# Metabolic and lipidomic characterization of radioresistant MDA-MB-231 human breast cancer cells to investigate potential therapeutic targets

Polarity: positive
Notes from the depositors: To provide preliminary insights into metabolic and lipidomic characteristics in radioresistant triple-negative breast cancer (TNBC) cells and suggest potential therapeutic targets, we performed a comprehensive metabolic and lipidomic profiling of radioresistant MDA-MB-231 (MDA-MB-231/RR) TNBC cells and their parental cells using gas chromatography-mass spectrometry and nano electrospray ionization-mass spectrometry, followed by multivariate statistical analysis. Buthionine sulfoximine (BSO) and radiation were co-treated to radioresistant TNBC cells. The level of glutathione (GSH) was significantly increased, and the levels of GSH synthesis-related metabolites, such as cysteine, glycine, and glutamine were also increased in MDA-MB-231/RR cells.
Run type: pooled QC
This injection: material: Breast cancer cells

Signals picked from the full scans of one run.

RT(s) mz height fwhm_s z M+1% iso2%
37 735.6 2.4e4 4 1 69 -
37 775.9 2.3e4 5 - - -
37 792.5 2.3e4 11 - - -
37 562.6 2.2e4 2 - - -
37 551.0 2.1e4 1 - - -
37 718.4 3.2e4 1 - - -
37 616.9 2.3e4 11 - - -
37 1043.1 2.0e4 1 - - -
37 632.3 1.9e4 1 - - -
37 593.1 3.3e4 3 - - -
37 612.9 3.2e4 4 - - -
37 684.1 2.3e4 8 - - -
37 791.1 1.9e4 2 - - -
37 523.1 1.9e4 5 - - -
37 792.2 1.9e4 3 - - -
37 759.1 3.5e4 7 - - -
37 985.3 2.9e4 6 - - -
37 633.1 2.3e4 3 - - -
37 783.6 2.3e4 13 - - -
37 685.2 2.2e4 7 - - -
37 809.5 2.2e4 6 - - -
37 582.9 1.9e4 3 - - -
38 706.5 3.1e4 1 - - -
38 748.5 2.6e4 5 - - -
38 704.3 2.4e4 7 - - -
38 1035.6 2.3e4 8 - - -
38 485.0 2.1e4 6 - - -
38 533.0 1.9e4 2 - - -
38 687.2 1.9e4 2 - - -
38 734.5 3.7e4 6 - - -
38 799.2 3.0e4 8 - - -
38 585.1 2.5e4 12 - - -
38 754.5 2.2e4 2 - - -
38 734.1 2.1e4 5 - - -
38 813.4 2.2e4 2 - - -
38 825.1 2.2e4 9 - - -
38 822.8 2.6e4 6 - - -
38 606.8 2.0e4 5 - - -
38 1043.8 1.8e4 2 1 101 -
38 826.9 1.8e4 3 - - -
38 835.2 1.8e4 2 - - -
38 896.1 3.3e4 5 1 45 -
38 794.5 2.7e4 8 - - -
38 806.4 2.2e4 9 - - -
38 616.0 2.0e4 5 - - -
38 685.0 1.9e4 5 - - -
38 782.0 1.9e4 1 - - -
38 1038.4 1.9e4 1 - - -
38 522.6 1.8e4 2 - - -
38 808.6 3.0e4 6 1 59 -
38 774.8 3.0e4 10 - - -
38 563.3 3.7e4 2 - - -
38 825.3 2.8e4 7 - - -
38 834.3 2.6e4 2 - - -
38 576.3 2.4e4 2 - - -
38 585.3 2.3e4 5 1 52 -
38 744.4 1.9e4 9 - - -
38 628.0 1.8e4 6 - - -
38 750.4 1.8e4 6 - - -
39 594.2 3.0e4 5 - - -
39 823.7 2.3e4 2 - - -
39 598.7 2.3e4 9 - - -
39 671.3 2.0e4 6 - - -
39 609.6 3.4e4 13 - - -
39 789.5 3.3e4 3 - - -
39 810.6 3.0e4 8 - - -
39 611.8 2.7e4 2 - - -
39 812.3 2.7e4 3 - - -
39 1168.5 2.2e4 8 - - -
39 688.5 2.0e4 2 - - -
39 1039.1 1.9e4 12 - - -
39 733.3 3.0e4 4 - - -
39 1036.5 2.7e4 6 - - -
39 703.2 2.6e4 7 - - -
39 768.5 2.6e4 6 - - -
39 775.1 2.5e4 7 - - -
39 640.5 2.4e4 1 - - -
39 773.9 2.2e4 4 - - -
39 895.0 2.0e4 3 - - -
39 816.9 3.4e4 4 - - -
39 608.7 3.3e4 8 - - -
39 798.9 2.9e4 10 - - -
39 504.6 2.6e4 6 - - -
39 798.5 2.5e4 7 - - -
39 624.7 2.5e4 6 - - -
39 1037.1 2.4e4 2 - - -
39 592.1 2.1e4 2 - - -
39 826.1 2.1e4 7 - - -
39 613.5 1.9e4 2 - - -
39 680.0 1.9e4 4 - - -
39 575.6 1.8e4 7 - - -
39 808.3 3.0e4 3 - - -
39 1170.5 2.4e4 1 - - -
39 537.2 2.3e4 11 - - -
39 836.7 2.1e4 3 - - -
39 777.3 2.0e4 6 - - -
39 1037.6 1.9e4 2 - - -
39 639.5 2.0e4 1 - - -
39 687.4 1.9e4 2 - - -
39 1045.9 1.8e4 1 - - -
39 821.9 2.6e4 13 - - -
39 591.0 2.4e4 5 - - -
39 590.7 2.3e4 10 - - -
39 769.4 2.0e4 5 - - -
39 1037.6 1.9e4 2 - - -
40 627.0 3.2e4 4 - - -
40 811.7 2.4e4 6 - - -
40 834.0 2.3e4 3 - - -
40 612.9 2.3e4 2 - - -
40 624.2 2.1e4 10 - - -
40 532.4 3.0e4 1 - - -
40 812.6 2.2e4 4 - - -
40 614.0 2.0e4 5 - - -
40 734.5 3.2e4 4 - - -
40 815.1 2.7e4 14 - - -
40 831.6 2.5e4 8 - - -
40 640.9 2.3e4 5 - - -
40 904.7 1.8e4 1 - - -
40 703.7 2.9e4 3 1 50 -
40 1014.7 2.3e4 3 - - -
40 615.2 2.1e4 3 - - -
40 564.2 2.6e4 5 - - -
40 796.2 2.2e4 2 - - -
40 1038.0 2.0e4 3 - - -
40 580.0 2.0e4 2 - - -
40 1168.2 2.0e4 7 - - -
40 833.2 2.6e4 7 - - -
40 825.5 2.5e4 4 - - -
40 1039.3 2.2e4 3 1 77 -
40 623.5 1.9e4 3 - - -
40 1035.8 1.9e4 1 - - -
40 533.2 1.8e4 7 - - -
40 564.5 2.2e4 1 - - -
40 596.4 2.0e4 3 1 62 -
40 614.6 1.8e4 1 - - -
40 800.1 3.7e4 3 - - -
40 608.0 2.5e4 8 - - -
40 599.0 2.4e4 2 - - -
40 508.9 2.1e4 1 - - -
40 593.6 1.9e4 2 - - -
41 789.2 3.6e4 2 - - -
41 782.6 3.5e4 7 - - -
41 768.5 2.8e4 6 - - -
41 1035.8 2.7e4 13 - - -
41 608.2 2.6e4 3 - - -
41 1072.3 2.2e4 3 - - -
41 986.4 2.0e4 7 - - -
41 1015.3 2.0e4 5 - - -
41 894.6 2.0e4 8 - - -
41 796.6 2.6e4 11 - - -
41 832.5 2.4e4 13 - - -
41 806.4 2.2e4 6 - - -
41 763.1 2.2e4 5 - - -
41 730.5 1.9e4 8 - - -
41 480.6 1.8e4 5 - - -
41 944.1 1.8e4 6 - - -
41 762.5 3.7e4 10 1 42 -
41 609.1 3.4e4 10 - - -
41 1008.8 2.8e4 5 - - -
41 718.5 2.8e4 3 - - -
41 795.6 2.5e4 7 - - -
41 611.7 2.0e4 1 - - -
41 614.1 1.8e4 8 - - -
41 818.0 3.5e4 6 - - -
41 895.4 3.0e4 3 - - -
41 721.3 2.8e4 5 - - -
41 822.4 2.7e4 10 - - -
41 577.0 2.7e4 3 - - -
41 1032.6 2.3e4 7 - - -
41 835.1 2.2e4 6 - - -
41 811.5 2.2e4 4 - - -
41 522.3 2.0e4 4 - - -
41 565.3 2.0e4 5 - - -
41 746.6 3.7e4 10 1 74 -
41 595.4 3.4e4 1 - - -
41 775.5 2.6e4 12 - - -
41 1036.9 2.3e4 10 - - -
41 625.4 2.1e4 1 - - -
41 1051.8 1.9e4 1 - - -
41 831.2 1.8e4 4 - - -
41 809.6 2.6e4 3 - - -
41 792.4 2.4e4 9 - - -
41 576.2 2.4e4 8 - - -
41 805.7 2.1e4 4 - - -
41 834.4 1.9e4 2 - - -
41 773.3 1.9e4 11 - - -
41 485.0 1.8e4 4 - - -
41 1009.2 3.6e4 4 - - -
41 768.5 3.2e4 2 - - -
41 746.9 2.9e4 1 - - -
41 746.2 3.3e4 2 - - -
41 821.1 3.0e4 13 - - -
41 579.1 2.8e4 2 - - -
41 744.6 2.6e4 8 1 74 -
41 624.3 2.5e4 3 - - -
41 704.4 2.5e4 6 - - -
41 823.3 2.2e4 1 - - -
41 1169.4 2.1e4 8 - - -
41 600.1 2.0e4 9 - - -
42 508.6 3.3e4 3 - - -
42 808.5 3.2e4 3 - - -
42 592.9 3.0e4 8 - - -
42 643.2 2.5e4 1 - - -
42 810.5 2.4e4 6 - - -
42 772.6 2.1e4 3 - - -
42 734.6 3.5e4 5 1 55 -
42 790.2 3.0e4 5 1 63 -
42 798.1 2.1e4 2 - - -
42 1037.5 2.0e4 2 - - -
42 1034.9 2.0e4 13 - - -
42 703.4 3.0e4 16 - - -
42 706.5 2.6e4 5 - - -
42 896.5 2.6e4 11 - - -
42 810.2 2.3e4 5 - - -
42 480.8 2.0e4 1 - - -
42 576.0 1.9e4 4 - - -
42 704.8 1.9e4 1 - - -
42 796.1 2.2e4 3 - - -
42 826.0 1.8e4 9 - - -
42 719.9 2.3e4 5 - - -
42 612.9 2.2e4 11 - - -
42 850.5 1.8e4 1 - - -
42 834.3 2.6e4 10 - - -
42 959.7 2.3e4 8 - - -
42 564.4 2.2e4 2 - - -
42 670.5 1.9e4 3 - - -
42 579.0 3.7e4 5 - - -
42 746.3 3.6e4 1 - - -
42 816.8 3.4e4 5 - - -
42 579.3 2.7e4 5 - - -
42 594.4 2.7e4 1 - - -
42 796.6 2.6e4 9 - - -
42 615.0 2.5e4 9 - - -
42 1034.8 2.1e4 5 - - -
42 598.7 2.1e4 19 - - -
42 763.4 2.0e4 6 - - -
42 617.0 1.8e4 1 - - -
43 733.5 3.6e4 8 - - -
43 626.6 2.6e4 2 - - -
43 684.0 2.3e4 8 - - -
43 833.7 2.2e4 6 - - -
43 831.9 2.1e4 13 - - -
43 894.6 2.1e4 10 - - -
43 987.4 1.8e4 1 - - -
43 550.7 1.8e4 2 - - -
43 840.7 2.6e4 2 - - -
43 562.5 2.4e4 3 - - -
43 615.1 2.2e4 5 - - -
43 896.7 2.1e4 7 1 77 -
43 704.5 2.1e4 2 - - -
43 579.7 2.0e4 2 - - -
43 812.4 1.9e4 1 - - -
43 759.9 3.5e4 1 - - -
43 706.5 3.2e4 5 - - -
43 625.4 2.1e4 2 - - -
43 686.0 2.0e4 5 - - -
43 770.5 1.9e4 8 - - -
43 747.4 2.5e4 3 - - -
43 600.9 2.1e4 4 - - -
43 632.9 2.0e4 7 - - -
43 832.4 2.0e4 2 - - -
43 1088.3 1.9e4 3 - - -
43 895.6 3.3e4 10 - - -
43 684.2 2.2e4 3 - - -
43 838.6 2.0e4 5 - - -
43 1044.7 1.9e4 2 - - -
43 600.7 1.8e4 5 - - -
43 1008.9 3.3e4 2 - - -
43 1014.3 3.1e4 9 1 61 -
43 821.1 3.1e4 12 - - -
43 774.8 2.6e4 11 - - -
43 772.5 2.6e4 3 - - -
43 613.2 2.5e4 6 - - -
43 783.1 2.2e4 3 - - -
43 1039.6 2.1e4 5 - - -
43 1071.8 1.9e4 1 - - -
43 687.3 1.8e4 7 - - -
43 782.5 3.5e4 10 - - -
43 833.0 3.0e4 13 - - -
43 815.2 2.4e4 6 - - -
43 757.9 1.8e4 2 - - -
43 733.5 3.6e4 6 - - -
43 508.7 3.0e4 4 - - -
43 721.6 2.6e4 4 - - -
43 744.4 2.4e4 2 - - -
43 1168.7 2.1e4 2 - - -
43 734.1 1.9e4 1 - - -
44 1041.4 2.7e4 2 - - -
44 814.9 2.4e4 2 - - -
44 576.7 2.4e4 5 - - -
44 607.0 2.0e4 7 - - -
44 808.0 1.9e4 3 - - -
44 625.7 1.8e4 8 - - -
44 535.2 1.8e4 5 - - -
44 816.1 3.4e4 4 - - -
44 612.2 3.1e4 4 - - -
44 762.8 2.6e4 2 1 68 -
44 522.3 2.6e4 6 - - -
44 641.2 2.3e4 4 - - -
44 536.9 1.9e4 4 - - -
44 642.3 1.9e4 4 - - -
44 831.1 2.4e4 5 - - -
44 565.1 2.0e4 3 - - -
44 823.0 3.2e4 6 1 78 -
44 1035.5 2.8e4 4 - - -
44 759.8 2.5e4 1 - - -
44 641.5 2.3e4 14 - - -
44 808.8 2.2e4 5 - - -
44 1060.5 2.2e4 1 - - -
44 808.5 3.1e4 7 - - -
44 612.0 2.5e4 10 - - -
44 1034.4 2.3e4 5 - - -
44 813.4 2.1e4 7 - - -
44 631.0 1.9e4 3 - - -
44 1038.1 1.9e4 3 1 86 -
44 485.1 1.9e4 7 - - -
44 578.6 3.5e4 3 - - -
44 985.3 2.5e4 9 - - -
44 593.8 2.3e4 3 - - -
44 591.1 2.3e4 3 - - -
44 794.5 2.0e4 3 - - -
44 812.0 2.0e4 3 - - -
44 791.6 2.0e4 2 - - -
44 836.2 1.9e4 2 1 77 -
44 718.7 1.9e4 2 - - -
44 750.5 1.9e4 2 - - -
44 777.4 1.9e4 5 - - -
44 671.4 1.9e4 4 - - -
44 778.4 1.8e4 3 - - -
44 815.5 3.1e4 10 - - -
44 611.0 3.0e4 1 - - -
44 1084.8 2.1e4 2 - - -
44 624.7 2.0e4 2 - - -
44 796.0 2.0e4 3 - - -
44 768.5 2.9e4 7 1 73 -
44 608.4 2.8e4 7 - - -
44 792.4 2.3e4 4 1 75 -
45 768.7 2.9e4 2 - - -
45 617.2 1.9e4 4 - - -
45 986.2 3.1e4 2 - - -
45 815.0 2.7e4 1 - - -
45 824.6 2.5e4 6 - - -
45 1071.9 2.3e4 2 1 76 -
45 958.2 2.0e4 1 - - -
45 810.6 2.6e4 7 - - -
45 1037.7 2.3e4 6 1 66 -
45 895.2 2.2e4 2 - - -
45 823.5 2.0e4 6 - - -
45 610.7 3.6e4 2 - - -
45 718.5 3.2e4 8 - - -
45 774.2 2.3e4 10 - - -
45 592.2 2.3e4 7 - - -
45 826.6 1.9e4 3 - - -
45 1014.0 2.7e4 2 1 101 -
45 814.7 2.5e4 9 - - -
45 680.1 1.9e4 6 - - -
45 780.5 1.9e4 5 - - -
45 1056.3 1.9e4 5 1 57 -
45 562.6 2.0e4 2 - - -
45 640.8 2.0e4 2 - - -
45 782.1 1.9e4 1 - - -
45 702.3 1.9e4 2 - - -
45 594.1 3.6e4 2 - - -
45 671.4 3.1e4 2 - - -
45 1008.7 2.2e4 5 - - -
45 933.3 1.8e4 1 - - -
45 817.2 3.3e4 9 - - -
45 774.8 3.0e4 8 - - -
45 684.1 2.8e4 4 - - -
45 595.9 2.8e4 8 1 61 -
45 809.8 2.3e4 5 - - -
45 811.5 2.2e4 4 - - -
45 772.6 1.9e4 5 - - -
45 578.1 2.4e4 2 - - -
45 1069.7 2.1e4 1 - - -
45 614.6 1.8e4 2 - - -
45 794.4 1.8e4 2 - - -
46 563.4 3.0e4 1 - - -
46 576.3 2.8e4 4 - - -
46 706.5 2.6e4 4 - - -
46 644.2 2.4e4 2 - - -
46 1033.6 2.0e4 2 - - -
46 809.5 2.0e4 4 - - -
46 796.8 1.9e4 1 - - -
46 593.0 3.6e4 5 - - -
46 508.6 2.8e4 5 - - -
46 798.7 2.7e4 3 - - -
46 769.4 1.9e4 5 - - -
46 800.0 3.3e4 1 - - -
46 564.1 2.9e4 9 1 56 -
46 687.1 2.0e4 2 - - -
46 805.4 3.1e4 1 - - -
46 759.4 2.4e4 4 - - -
46 782.2 2.3e4 2 - - -
46 814.4 2.2e4 6 - - -
46 627.4 2.0e4 1 1 63 -
46 1015.2 1.8e4 4 - - -
46 720.1 3.6e4 3 - - -
46 785.1 3.4e4 9 - - -
46 895.4 3.1e4 3 - - -
